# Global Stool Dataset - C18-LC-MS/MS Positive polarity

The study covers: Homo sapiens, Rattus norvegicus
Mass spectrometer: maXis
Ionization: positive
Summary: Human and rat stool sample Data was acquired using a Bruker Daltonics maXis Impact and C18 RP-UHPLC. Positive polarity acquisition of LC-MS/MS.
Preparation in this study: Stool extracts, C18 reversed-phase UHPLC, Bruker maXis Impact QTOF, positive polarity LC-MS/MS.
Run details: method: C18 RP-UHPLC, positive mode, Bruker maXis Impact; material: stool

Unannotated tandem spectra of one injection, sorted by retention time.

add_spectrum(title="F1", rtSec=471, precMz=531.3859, mz=[120.962, 121.061, 124.087, 132.985, 133.091, 164.921, 169.090, 172.100, 172.136, 179.144, 193.124, 206.974, 219.156, 223.027, 224.983, 242.850, 263.968, 270.883, 270.985, 282.842, 298.888, 311.253, 323.236, 330.168, 330.931, 384.284, 465.099, 531.386], rel=[7, 9, 6, 11, 8, 8, 7, 12, 8, 7, 9, 8, 8, 8, 6, 6, 7, 6, 6, 6, 7, 8, 7, 9, 7, 6, 8, 100])

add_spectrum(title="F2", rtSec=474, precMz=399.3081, mz=[115.963, 116.971, 117.962, 122.003, 124.050, 125.995, 128.969, 136.960, 140.998, 143.086, 149.988, 154.069, 188.052, 198.155, 202.126, 229.923, 247.934, 253.018, 254.868, 272.873, 311.190, 311.292, 312.293, 331.101, 351.968, 361.271, 379.316, 399.307], rel=[5, 5, 5, 6, 6, 6, 8, 5, 5, 5, 5, 7, 5, 6, 5, 5, 5, 6, 6, 5, 5, 11, 5, 5, 5, 5, 7, 100])

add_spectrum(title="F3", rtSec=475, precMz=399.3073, mz=[97.987, 109.100, 115.965, 116.972, 121.065, 123.084, 126.970, 135.077, 138.950, 140.996, 181.103, 227.147, 233.043, 233.157, 237.158, 245.946, 258.192, 280.286, 285.976, 289.947, 298.926, 311.297, 313.034, 333.951, 353.308, 358.145, 393.987, 399.308], rel=[9, 13, 21, 8, 13, 8, 9, 8, 8, 9, 8, 10, 8, 8, 10, 9, 9, 9, 9, 8, 11, 11, 10, 8, 8, 8, 9, 100])

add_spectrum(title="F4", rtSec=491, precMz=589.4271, mz=[95.047, 124.099, 133.091, 164.927, 176.076, 196.867, 197.123, 211.148, 248.804, 254.900, 255.894, 261.031, 299.229, 311.306, 312.950, 318.847, 328.224, 347.970, 362.981, 369.281, 397.848, 398.181, 485.089, 496.297, 514.884, 517.097, 555.168, 589.427], rel=[6, 6, 5, 5, 5, 5, 5, 8, 7, 6, 6, 5, 7, 6, 6, 6, 6, 5, 5, 6, 8, 6, 7, 8, 6, 9, 5, 100])

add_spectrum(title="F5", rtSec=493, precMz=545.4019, mz=[82.947, 156.948, 164.111, 166.066, 186.111, 188.082, 203.006, 213.085, 225.112, 259.914, 277.994, 279.026, 297.165, 306.863, 325.015, 349.179, 362.095, 386.032, 391.210, 392.985, 401.170, 407.105, 411.219, 421.246, 509.332, 512.896, 542.312, 545.401], rel=[7, 5, 5, 6, 6, 5, 5, 5, 7, 6, 5, 7, 5, 5, 5, 5, 5, 5, 5, 6, 5, 6, 6, 5, 5, 5, 6, 100])

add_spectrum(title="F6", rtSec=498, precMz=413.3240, mz=[82.944, 105.068, 121.098, 133.065, 135.121, 146.093, 164.930, 165.027, 172.095, 173.094, 181.095, 183.018, 186.119, 194.078, 196.075, 199.150, 211.053, 225.085, 236.113, 244.029, 255.208, 280.106, 324.123, 373.107, 395.310, 405.078, 411.703, 413.326], rel=[10, 9, 9, 7, 8, 8, 8, 8, 9, 8, 9, 7, 8, 7, 7, 7, 12, 8, 8, 8, 7, 8, 8, 8, 9, 7, 8, 100])

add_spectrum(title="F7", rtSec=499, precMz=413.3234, mz=[93.067, 97.025, 100.076, 105.070, 154.069, 164.919, 167.075, 173.094, 174.105, 185.022, 247.104, 283.949, 287.161, 297.988, 301.130, 312.953, 314.267, 315.314, 331.133, 343.268, 355.194, 371.209, 377.305, 380.963, 391.285, 395.330, 410.389, 413.326], rel=[14, 9, 12, 12, 11, 9, 9, 16, 14, 10, 10, 9, 9, 8, 13, 11, 8, 9, 10, 10, 8, 9, 12, 13, 10, 9, 10, 100])

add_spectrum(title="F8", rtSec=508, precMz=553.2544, mz=[124.097, 170.027, 172.094, 212.088, 222.880, 225.013, 242.852, 245.039, 270.818, 278.860, 288.875, 292.825, 296.929, 296.977, 313.002, 313.210, 320.771, 325.201, 327.158, 333.137, 352.796, 353.229, 367.300, 446.803, 458.273, 469.052, 550.624, 553.256], rel=[14, 15, 9, 10, 10, 10, 12, 10, 9, 12, 9, 11, 9, 9, 9, 11, 9, 10, 10, 12, 13, 12, 11, 10, 9, 9, 16, 100])

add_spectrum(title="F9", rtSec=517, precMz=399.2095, mz=[115.967, 116.972, 118.970, 130.091, 131.087, 131.981, 133.068, 138.089, 149.125, 151.149, 156.172, 173.097, 175.043, 177.959, 178.163, 184.889, 206.980, 288.966, 291.982, 305.211, 325.990, 337.986, 343.909, 355.287, 357.994, 382.249, 397.459, 399.206], rel=[41, 18, 14, 13, 13, 12, 15, 12, 13, 12, 12, 16, 14, 15, 13, 14, 14, 18, 16, 12, 17, 12, 15, 18, 15, 14, 12, 100])

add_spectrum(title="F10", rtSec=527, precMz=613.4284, mz=[80.946, 89.059, 125.077, 133.113, 162.907, 164.922, 184.886, 205.108, 213.074, 228.095, 244.847, 278.097, 311.124, 311.288, 319.085, 323.186, 327.828, 327.979, 333.014, 340.771, 341.164, 342.057, 355.910, 362.046, 416.149, 451.345, 525.216, 613.426], rel=[6, 6, 8, 7, 8, 15, 6, 6, 6, 7, 7, 6, 6, 6, 7, 6, 6, 7, 8, 6, 6, 6, 7, 6, 7, 6, 6, 100])

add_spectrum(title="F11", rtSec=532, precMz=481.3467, mz=[149.049, 159.082, 162.098, 164.922, 173.102, 185.046, 188.145, 190.056, 190.959, 193.052, 209.876, 218.056, 239.147, 241.047, 242.854, 252.246, 258.867, 310.051, 319.067, 324.037, 353.405, 358.141, 366.405, 381.324, 405.798, 434.769, 463.347, 481.351], rel=[11, 10, 11, 12, 10, 13, 14, 9, 14, 11, 9, 9, 11, 12, 11, 14, 11, 10, 14, 9, 10, 13, 10, 9, 9, 10, 10, 100])

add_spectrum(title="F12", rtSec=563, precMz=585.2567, mz=[125.990, 140.081, 141.026, 154.096, 184.108, 184.891, 209.078, 227.115, 258.101, 270.113, 271.098, 284.105, 285.117, 286.129, 287.128, 299.134, 300.138, 313.056, 343.210, 344.762, 361.260, 371.953, 373.269, 395.212, 406.428, 455.984, 551.222, 558.003], rel=[9, 7, 6, 7, 6, 6, 7, 8, 5, 7, 7, 9, 5, 21, 14, 100, 22, 6, 6, 6, 7, 6, 10, 6, 6, 8, 9, 23])

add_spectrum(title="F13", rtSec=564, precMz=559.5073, mz=[117.934, 131.085, 158.026, 165.086, 169.056, 193.063, 198.051, 209.027, 223.916, 224.229, 254.096, 259.071, 260.061, 312.155, 317.088, 337.066, 373.228, 392.313, 393.326, 394.084, 419.100, 463.233, 466.766, 495.510, 518.369, 530.525, 556.892, 559.506], rel=[6, 8, 6, 6, 5, 5, 6, 7, 7, 5, 5, 7, 5, 5, 6, 5, 5, 5, 5, 5, 5, 5, 6, 5, 5, 5, 8, 100])

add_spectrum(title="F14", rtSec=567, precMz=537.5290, mz=[143.995, 166.105, 176.087, 177.110, 182.954, 184.889, 189.006, 193.029, 202.894, 216.074, 227.124, 254.241, 257.261, 279.928, 281.291, 282.277, 283.280, 298.137, 298.899, 299.307, 299.350, 300.303, 310.306, 311.317, 352.830, 404.790, 477.069, 535.352], rel=[5, 3, 3, 4, 6, 3, 4, 4, 4, 4, 5, 3, 3, 4, 15, 100, 24, 5, 4, 20, 5, 3, 4, 4, 3, 3, 5, 5])

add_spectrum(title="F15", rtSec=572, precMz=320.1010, mz=[91.055, 114.954, 117.067, 120.083, 145.088, 150.095, 169.079, 174.129, 176.147, 177.146, 180.111, 184.886, 199.068, 204.053, 209.122, 212.088, 240.131, 248.083, 249.143, 252.114, 253.117, 254.111, 261.136, 275.124, 278.133, 303.204, 307.142, 318.216], rel=[7, 10, 7, 10, 10, 8, 7, 7, 20, 7, 8, 16, 7, 8, 14, 7, 11, 6, 7, 100, 22, 20, 7, 7, 7, 8, 10, 7])

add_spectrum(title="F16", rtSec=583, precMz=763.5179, mz=[101.071, 102.075, 119.956, 146.916, 227.042, 232.073, 244.846, 256.833, 282.978, 284.813, 285.832, 291.191, 296.107, 302.823, 319.039, 333.206, 352.803, 441.056, 496.271, 497.905, 508.695, 517.901, 552.332, 575.739, 607.483, 607.718, 664.447, 695.523], rel=[100, 16, 7, 8, 6, 8, 7, 7, 7, 11, 8, 7, 8, 7, 6, 6, 9, 7, 7, 6, 6, 6, 7, 6, 6, 6, 7, 6])

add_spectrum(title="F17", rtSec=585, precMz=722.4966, mz=[107.971, 142.900, 224.083, 233.195, 284.221, 343.113, 439.201, 495.267, 495.698, 496.267, 549.442, 551.330, 552.331, 553.346, 592.136, 596.857, 606.616, 607.389, 608.395, 646.109, 663.453, 664.461, 665.451, 685.434, 686.435, 703.469], rel=[3, 2, 2, 2, 3, 2, 5, 22, 2, 10, 3, 26, 9, 6, 2, 2, 2, 13, 4, 2, 7, 8, 4, 100, 5, 2])

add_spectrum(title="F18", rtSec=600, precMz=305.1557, mz=[80.050, 80.946, 113.060, 135.093, 136.087, 139.052, 159.091, 164.108, 165.065, 165.118, 173.099, 175.108, 180.036, 186.104, 187.044, 188.106, 201.165, 207.171, 208.883, 217.108, 233.124, 259.109, 262.152, 264.193, 274.128, 277.172, 303.106, 305.157], rel=[8, 6, 6, 6, 8, 10, 9, 6, 9, 8, 8, 8, 7, 7, 7, 7, 6, 7, 7, 7, 7, 7, 6, 9, 6, 7, 10, 100])

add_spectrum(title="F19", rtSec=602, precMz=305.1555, mz=[113.061, 120.091, 125.123, 150.109, 150.126, 151.080, 163.111, 164.118, 172.075, 195.070, 200.081, 201.097, 212.237, 215.091, 219.128, 226.134, 233.099, 235.103, 240.105, 244.127, 259.131, 274.151, 285.145, 291.054, 291.169, 303.141, 303.288, 305.157], rel=[10, 12, 9, 10, 12, 7, 8, 8, 12, 7, 8, 9, 8, 8, 8, 9, 8, 8, 8, 10, 8, 8, 7, 11, 9, 11, 8, 100])

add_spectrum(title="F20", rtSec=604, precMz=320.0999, mz=[110.071, 122.059, 128.060, 131.076, 133.094, 147.103, 148.075, 151.060, 153.984, 158.067, 159.111, 161.083, 176.141, 180.075, 184.040, 217.139, 220.055, 235.097, 237.098, 238.067, 249.144, 251.096, 252.113, 253.116, 254.107, 261.131, 278.158, 280.091], rel=[9, 8, 18, 12, 9, 10, 12, 9, 9, 11, 11, 9, 54, 8, 8, 9, 9, 8, 9, 11, 9, 9, 100, 20, 31, 10, 9, 9])

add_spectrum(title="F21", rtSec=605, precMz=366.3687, mz=[88.077, 102.092, 116.106, 128.170, 138.127, 138.155, 145.103, 156.061, 158.972, 165.977, 175.052, 180.173, 182.151, 199.964, 200.961, 226.062, 233.183, 244.132, 258.106, 267.127, 284.293, 285.296, 286.301, 307.153, 308.129, 350.165, 364.357, 366.367], rel=[7, 6, 5, 6, 5, 6, 9, 5, 5, 8, 5, 7, 5, 7, 5, 6, 5, 7, 6, 6, 100, 33, 7, 5, 6, 6, 9, 24])

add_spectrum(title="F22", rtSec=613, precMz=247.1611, mz=[80.944, 102.101, 107.057, 122.051, 123.075, 124.084, 125.086, 129.067, 133.060, 147.061, 148.084, 149.079, 149.096, 149.110, 159.071, 165.109, 166.098, 178.106, 178.133, 185.077, 186.112, 187.090, 187.876, 189.061, 189.110, 203.082, 230.079, 230.138], rel=[6, 7, 7, 5, 5, 100, 14, 5, 5, 6, 21, 5, 9, 5, 5, 9, 5, 7, 5, 6, 7, 5, 10, 6, 9, 7, 6, 5])

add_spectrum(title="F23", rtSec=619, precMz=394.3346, mz=[104.005, 109.099, 131.069, 134.093, 146.065, 150.023, 167.043, 175.080, 184.887, 211.128, 226.093, 251.162, 252.167, 254.131, 282.212, 288.148, 296.150, 303.184, 304.103, 322.242, 323.251, 324.248, 336.270, 338.113, 339.141, 376.268, 392.223, 394.334], rel=[3, 2, 2, 17, 2, 2, 2, 2, 2, 2, 2, 3, 2, 2, 3, 2, 2, 2, 3, 9, 9, 3, 3, 2, 2, 2, 3, 100])

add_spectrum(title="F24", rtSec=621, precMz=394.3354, mz=[80.949, 95.086, 125.067, 130.029, 134.095, 145.094, 149.019, 158.960, 163.845, 213.062, 240.085, 255.115, 296.979, 307.221, 322.149, 322.244, 323.138, 323.253, 326.956, 336.905, 337.263, 347.101, 348.179, 349.234, 355.162, 379.308, 392.317, 394.336], rel=[13, 10, 9, 10, 21, 9, 8, 9, 9, 9, 9, 9, 8, 9, 8, 8, 11, 22, 9, 9, 8, 9, 9, 8, 9, 10, 9, 100])

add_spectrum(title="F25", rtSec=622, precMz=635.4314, mz=[97.062, 109.097, 118.062, 129.052, 131.070, 174.111, 174.143, 180.000, 190.902, 226.091, 255.074, 264.030, 272.003, 291.221, 313.044, 335.251, 342.243, 343.215, 346.882, 460.055, 485.076, 486.386, 507.297, 550.136, 553.279, 633.144, 633.401, 635.430], rel=[9, 6, 6, 6, 6, 4, 5, 5, 6, 5, 4, 4, 7, 5, 5, 6, 5, 4, 5, 5, 5, 7, 4, 5, 6, 5, 14, 100])

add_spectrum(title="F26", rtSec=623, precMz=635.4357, mz=[113.062, 124.085, 147.022, 162.066, 191.133, 203.095, 213.110, 229.055, 245.106, 249.100, 254.088, 255.240, 263.081, 272.047, 298.930, 301.054, 335.077, 359.203, 364.251, 456.982, 467.205, 492.193, 509.307, 534.481, 578.215, 621.986, 632.982, 635.433], rel=[8, 8, 5, 9, 5, 8, 8, 7, 8, 6, 5, 7, 8, 10, 6, 6, 7, 7, 5, 9, 9, 5, 5, 5, 5, 6, 5, 100])

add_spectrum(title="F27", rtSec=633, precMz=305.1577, mz=[113.063, 130.067, 131.064, 134.102, 137.068, 138.113, 143.098, 164.102, 173.095, 180.112, 186.068, 187.097, 193.078, 194.110, 197.119, 199.097, 200.063, 207.107, 211.889, 212.237, 213.089, 221.136, 228.117, 246.094, 293.112, 302.133, 303.142, 305.159], rel=[8, 8, 7, 7, 8, 10, 7, 9, 7, 8, 7, 8, 8, 7, 9, 7, 8, 7, 8, 7, 9, 8, 7, 7, 8, 8, 15, 100])

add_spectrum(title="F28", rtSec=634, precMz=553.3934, mz=[125.085, 145.044, 202.021, 242.004, 252.079, 263.198, 263.225, 267.097, 313.182, 314.186, 315.181, 325.000, 327.194, 327.996, 363.049, 381.169, 387.189, 431.274, 479.200, 493.281, 527.100, 539.039, 550.422, 550.632, 551.365, 551.486, 551.633, 553.394], rel=[7, 5, 6, 5, 6, 10, 5, 7, 100, 16, 8, 5, 5, 6, 5, 5, 6, 7, 4, 4, 5, 6, 5, 11, 10, 5, 6, 95])

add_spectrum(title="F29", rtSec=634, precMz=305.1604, mz=[111.045, 114.061, 118.910, 134.073, 147.048, 149.072, 152.054, 157.139, 161.081, 177.082, 178.086, 180.081, 197.081, 199.081, 201.033, 201.165, 203.110, 207.119, 216.078, 236.161, 249.127, 260.142, 265.119, 267.139, 284.073, 285.143, 303.143, 305.160], rel=[9, 9, 9, 10, 10, 13, 16, 11, 13, 9, 9, 10, 18, 14, 10, 9, 10, 10, 9, 9, 11, 12, 10, 9, 10, 12, 25, 100])

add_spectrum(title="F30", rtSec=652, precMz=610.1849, mz=[149.045, 167.054, 167.154, 203.061, 221.085, 222.085, 225.042, 239.094, 265.020, 266.998, 270.981, 281.053, 285.010, 286.013, 287.011, 299.062, 300.062, 346.983, 355.070, 356.073, 357.070, 400.981, 402.983, 405.139, 416.034, 418.998, 429.089, 547.158], rel=[45, 28, 11, 10, 34, 13, 11, 60, 13, 19, 11, 35, 58, 18, 13, 58, 33, 12, 100, 38, 13, 26, 16, 11, 15, 28, 11, 10])

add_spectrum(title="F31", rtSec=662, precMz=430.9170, mz=[90.978, 91.002, 107.966, 148.919, 158.119, 158.966, 159.137, 159.970, 160.972, 162.018, 171.023, 184.888, 226.954, 227.039, 227.161, 228.079, 230.077, 239.127, 260.179, 265.076, 268.066, 280.036, 289.003, 295.081, 311.091, 325.097, 428.369, 429.257], rel=[78, 8, 8, 6, 8, 100, 6, 17, 10, 6, 6, 9, 51, 6, 7, 8, 7, 7, 9, 17, 9, 6, 7, 7, 7, 6, 6, 7])
